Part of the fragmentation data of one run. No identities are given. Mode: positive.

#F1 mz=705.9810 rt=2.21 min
Product m/z: 644.013 705.980 602.026 645.010 622.011 678.989 393.966 601.948 269.961 603.036 217.053 417.171 662.009 363.090 433.114 197.103 323.058 200.080 507.199 582.056 285.068 407.017 583.030 678.023 645.859
Abund: 100 57 35 33 12 10 9 8 8 8 6 6 6 6 6 5 5 5 5 5 5 5 5 5 5

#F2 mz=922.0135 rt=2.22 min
Product m/z: 922.016 301.070 299.144 302.069 307.155 218.961 747.311 305.125 643.987 669.988 291.156 306.173 519.980 577.267 700.882 596.335 789.983
Abund: 100 18 12 8 8 7 7 6 5 5 5 5 5 5 5 5 5

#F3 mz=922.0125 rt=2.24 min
Product m/z: 922.014 301.076 644.006 104.995 302.062 369.191 889.847 740.971 790.028 790.990 672.985 859.927 829.962 616.762 611.254 303.133 209.118 369.246 565.948
Abund: 100 46 12 10 8 8 8 7 7 6 6 6 6 6 6 6 5 5 5

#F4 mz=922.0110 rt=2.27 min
Product m/z: 301.073 922.014 622.036 302.076 303.071 789.984 175.046 605.072 293.175 645.007 901.359 778.238 303.127
Abund: 100 71 24 16 10 7 6 6 5 5 5 5 5

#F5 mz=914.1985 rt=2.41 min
Product m/z: 293.173 291.160 644.020 294.169 293.130 292.159 295.187 528.026 622.033 911.221 728.670 645.017 98.976 296.186 352.127 475.990 294.207 301.067 621.993 679.989 295.151 414.081 263.993 294.122 378.019 289.131 514.366 535.103 641.007
Abund: 100 27 27 18 10 8 8 6 6 6 6 6 5 5 5 5 5 5 5 5 4 4 4 4 4 4 4 4 4

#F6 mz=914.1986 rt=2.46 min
Product m/z: 293.171 644.009 294.173 291.153 295.182 622.013 490.482 393.993 829.620 202.960 289.142 645.014 669.110 427.163 517.089 628.102 290.099 515.731
Abund: 100 43 32 18 16 10 7 7 6 5 5 5 5 5 5 5 5 4

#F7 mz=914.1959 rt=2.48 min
Product m/z: 293.171 291.156 644.004 294.172 295.182 291.123 643.960 292.159 295.074 332.234 295.141 508.948 632.190 749.006 187.028 591.209 622.014 193.074 682.474 292.184 645.013 301.062 613.789
Abund: 100 21 17 12 8 8 7 6 6 5 4 4 4 4 4 4 4 4 4 3 3 3 3

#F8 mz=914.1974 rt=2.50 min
Product m/z: 293.172 294.173 644.005 291.155 426.125 292.170 622.048
Abund: 100 18 17 4 4 4 4

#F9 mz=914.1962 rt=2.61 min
Product m/z: 293.172 294.180 644.007 291.159
Abund: 100 17 12 6

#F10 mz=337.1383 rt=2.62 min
Product m/z: 249.123 231.116 166.051 291.129 126.093 204.107 178.050 192.070 232.095 250.125 295.126 136.061 232.057 217.051 273.124 320.168 164.078 230.088 158.107 261.065 310.073 206.086 312.879 331.224 133.994 175.105 140.028 128.071 100.079 95.083 107.044 179.102 144.065 164.107 179.052 131.076
Abund: 100 94 60 34 25 20 19 17 16 15 12 10 10 10 10 9 7 7 6 6 6 6 6 6 6 6 5 5 5 5 5 5 5 5 5 5

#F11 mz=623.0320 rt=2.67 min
Product m/z: 540.006 623.032 477.989 558.016 475.994 393.971 455.986 415.971 413.977 331.953 541.009 289.944 351.960 457.985 353.956 559.019 373.965 269.937 333.949 287.947 125.993 291.939 478.990 329.958 395.970 352.945 290.929 391.976
Abund: 100 91 39 35 25 25 21 15 13 13 11 9 9 7 7 5 5 5 4 4 4 4 4 4 4 4 4 3

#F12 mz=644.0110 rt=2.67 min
Product m/z: 602.027 644.008 603.019 562.010 582.026 331.003 393.971 639.970 215.105 417.048 345.125 105.069 242.145 335.116 600.021 601.038 290.027 455.994 434.964 637.986 243.172 283.170 519.997 267.032 451.142 542.000 617.956 309.000 185.092 236.124 304.061 351.101 517.999 394.177 453.987 540.005
Abund: 100 71 16 16 14 12 9 8 7 7 7 7 7 7 7 7 7 7 7 7 6 6 6 6 6 6 6 6 6 6 6 6 6 6 6 6

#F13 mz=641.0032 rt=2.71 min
Product m/z: 602.026 641.001 477.977 603.013 582.025 365.106 375.116 424.118 565.106 539.993 264.117 371.975 441.066 311.083 501.177 287.129 350.083 205.004 382.832 348.007 220.061 511.034 249.094 381.151 382.250
Abund: 100 13 7 7 6 6 5 5 5 5 4 4 4 4 4 4 4 4 4 4 4 4 4 4 4

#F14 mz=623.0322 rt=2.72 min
Product m/z: 540.006 623.032 477.989 558.017 475.994 393.969 455.988 413.977 415.972 331.953 541.007 351.960 289.944 457.983 478.987 373.963 353.958 287.948 291.937 269.937 333.949 559.018 125.993 395.967 391.974 245.937 311.948
Abund: 100 94 41 36 25 24 20 15 15 13 12 9 8 6 5 5 5 5 4 4 4 4 4 4 4 4 3

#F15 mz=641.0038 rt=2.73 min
Product m/z: 602.022 603.023 582.011 604.029 517.999 542.005 252.924 310.990 619.961 631.011 213.126 540.005 170.130 521.997 601.959 386.075 496.788 317.905 364.130 429.090 583.031 588.781 531.177 307.200 360.079 395.975 136.074 258.073 306.089 439.149
Abund: 100 11 10 9 8 6 5 5 5 5 5 5 4 4 4 4 4 4 4 4 4 4 4 4 4 4 3 3 3 3

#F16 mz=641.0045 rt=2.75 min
Product m/z: 602.019 603.026 641.000 518.006 393.974 127.039 188.011 632.757 314.168 413.979 374.062 520.019 561.244 160.085 601.947 221.078 639.240 477.975 637.971 283.100 307.144 470.157 135.124 498.195 247.889 604.025
Abund: 100 16 14 10 9 8 8 8 8 7 7 7 7 7 7 7 7 6 6 6 6 6 6 6 6 6

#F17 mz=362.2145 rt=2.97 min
Product m/z: 114.129 257.164 175.121 344.201 120.080 214.089 271.180 258.166 185.104 231.115 299.163 199.159 115.130 203.124 261.198 288.212 319.192 262.198 242.201 195.096 237.160 319.095 110.076 237.123 215.090 159.102 287.041 289.218 288.188 205.165 333.175 243.116 138.007 176.116 261.172 337.203
Abund: 100 31 29 24 19 18 17 12 12 11 10 10 8 8 7 7 7 7 6 6 6 6 6 6 6 6 5 5 5 5 5 5 5 5 5 5

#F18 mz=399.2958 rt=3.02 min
Product m/z: 201.160 208.061 171.151 104.109 190.051 105.112 202.165 114.091 209.061 151.041 245.141 221.085 178.054 203.074 218.055 217.127 118.089 263.088 279.098 199.141 203.047 120.018 191.072 157.129 160.094 290.127 144.057 247.928 397.069 185.102 173.135 162.052 166.058 237.092 160.046 208.992
Abund: 100 76 19 17 16 15 14 12 10 9 8 7 7 7 7 6 6 6 5 5 5 5 5 5 5 5 4 4 4 4 4 4 4 4 4 4

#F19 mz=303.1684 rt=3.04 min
Product m/z: 187.144 215.138 114.131 188.148 120.085 169.137 142.124 244.128 301.208 201.121 199.074 216.141 130.056 146.032 203.074 95.086 178.050 223.051 149.025 201.050 147.085 139.119 249.104 121.083 112.091 131.055 208.103 239.080 189.087 197.044 161.056 179.106 235.098 122.054 189.161 217.134
Abund: 100 36 17 16 10 10 9 9 9 7 7 7 7 7 7 6 6 6 6 6 6 6 5 5 5 5 4 4 4 4 4 4 4 4 4 4

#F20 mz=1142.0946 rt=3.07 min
Product m/z: 521.066 522.066 523.058 291.056
Abund: 100 23 11 3

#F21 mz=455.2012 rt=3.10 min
Product m/z: 178.087 296.112 132.082 278.102 179.091 297.116 120.082 250.106 291.168 298.120 169.130 133.082 105.071 119.038 103.054
Abund: 100 86 32 24 15 15 11 9 8 7 6 5 4 3 3

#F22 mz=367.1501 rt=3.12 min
Product m/z: 208.062 114.128 207.117 190.050 234.106 209.064 178.048 120.082 218.044 151.038 185.098 192.069 214.091 185.075 130.052 166.047 173.094 365.154 184.089 158.098 203.109 176.091 261.193 175.127 187.039 187.117 210.069 241.054 152.071 191.049 213.125 119.076 205.123 275.192 135.087 136.038
Abund: 100 22 12 11 10 9 8 7 6 6 5 5 5 5 5 5 5 5 4 4 4 4 4 4 4 4 4 4 4 4 4 3 3 3 3 3

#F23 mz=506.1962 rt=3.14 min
Product m/z: 321.130 113.061 322.131 114.130 221.080 318.124 280.141 308.845 308.065 343.097 283.058 268.090 240.023 267.027 340.155 279.149 268.049 201.092 243.142 195.108 378.098 504.246 238.031 393.050 338.213 465.151 338.096 115.068 291.068 231.019 202.062 203.068 350.301 460.050 169.128 213.151
Abund: 100 37 19 18 18 11 10 9 9 8 8 8 7 7 7 7 7 7 7 6 6 6 6 6 6 6 6 6 6 6 6 6 6 6 6 6

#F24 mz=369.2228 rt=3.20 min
Product m/z: 178.050 114.129 234.113 206.046 100.115 214.090 271.176 235.116 179.053 120.080 175.119 185.099 192.064 358.209 115.135 285.188 231.111 367.210
Abund: 100 42 36 13 12 7 7 6 6 6 5 5 4 4 4 4 4 3

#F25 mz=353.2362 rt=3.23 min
Product m/z: 114.130 192.065 185.103 136.077 175.119 158.121 249.158 100.114 288.200 351.178 336.177 193.071 277.158 115.132 245.111 309.110 183.119 114.099 180.104 293.178 239.150 203.108 205.060 351.211 97.072 116.071 121.088 147.081 115.124 222.071 271.172 124.079 149.093 135.041 143.091 179.046
Abund: 100 42 28 26 25 18 17 13 12 11 10 10 9 6 6 6 5 5 5 5 5 5 5 4 4 4 4 4 4 4 4 4 4 4 4 4

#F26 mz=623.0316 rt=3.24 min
Product m/z: 540.007 623.032 477.989 558.016 393.971 475.994 455.987 413.976 415.974 541.010 331.954 351.961 457.983 289.942 353.955 125.993 269.936 478.988 287.947 373.963 290.929 395.967 559.019 329.957 309.952 333.952 311.947
Abund: 100 91 40 33 25 25 20 15 13 12 12 9 7 6 5 5 5 4 4 4 4 4 4 4 4 3 3

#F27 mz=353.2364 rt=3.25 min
Product m/z: 192.067 114.129 234.112 193.069 136.075 158.119 220.066 249.157 175.116 277.154 250.164 185.101 100.114 115.132 178.050 336.185 166.050 273.190 351.189 288.185 271.190 133.105
Abund: 100 40 27 14 13 11 9 9 8 8 7 5 4 4 4 4 4 4 4 4 3 3

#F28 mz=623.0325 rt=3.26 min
Product m/z: 540.004 623.031 477.988 558.015 393.969 475.992 455.986 415.971 413.975 541.006 331.953 351.959 457.980 289.942 353.952 478.987 291.938 287.948 373.967 559.017 352.942 269.936 329.956 125.992 333.948 290.927 395.965
Abund: 100 91 38 34 24 24 21 15 14 12 12 8 6 6 5 5 4 4 4 4 4 4 4 4 4 4 3

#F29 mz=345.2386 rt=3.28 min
Product m/z: 114.129 233.165 221.078 175.121 120.083 115.134 288.203 203.071 185.103 245.117 175.078 261.159 227.113 131.087 263.125 234.165 217.118 218.126 228.177 158.054 271.181 217.103 159.114 264.132 157.064 173.060 195.103 235.133 159.082 176.123 298.150 199.110 222.089 203.102 239.146
Abund: 100 39 26 20 18 17 14 14 11 10 7 7 7 7 6 5 5 4 4 4 4 4 4 4 4 4 4 4 3 3 3 3 3 3 3

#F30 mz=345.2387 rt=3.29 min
Product m/z: 114.128 233.164 120.082 175.118 185.104 271.177 221.083 288.202 175.076 115.130 261.163 234.170 272.177 239.155 217.125 289.209 203.072 343.167 241.129 130.098
Abund: 100 21 17 16 11 8 8 6 6 5 4 4 4 4 4 4 4 3 3 3

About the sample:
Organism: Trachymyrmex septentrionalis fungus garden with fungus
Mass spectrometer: maXis
Material: fungus garden
Strain: JKS1884
Extract: dichloromethane-methanol 2:1
Method: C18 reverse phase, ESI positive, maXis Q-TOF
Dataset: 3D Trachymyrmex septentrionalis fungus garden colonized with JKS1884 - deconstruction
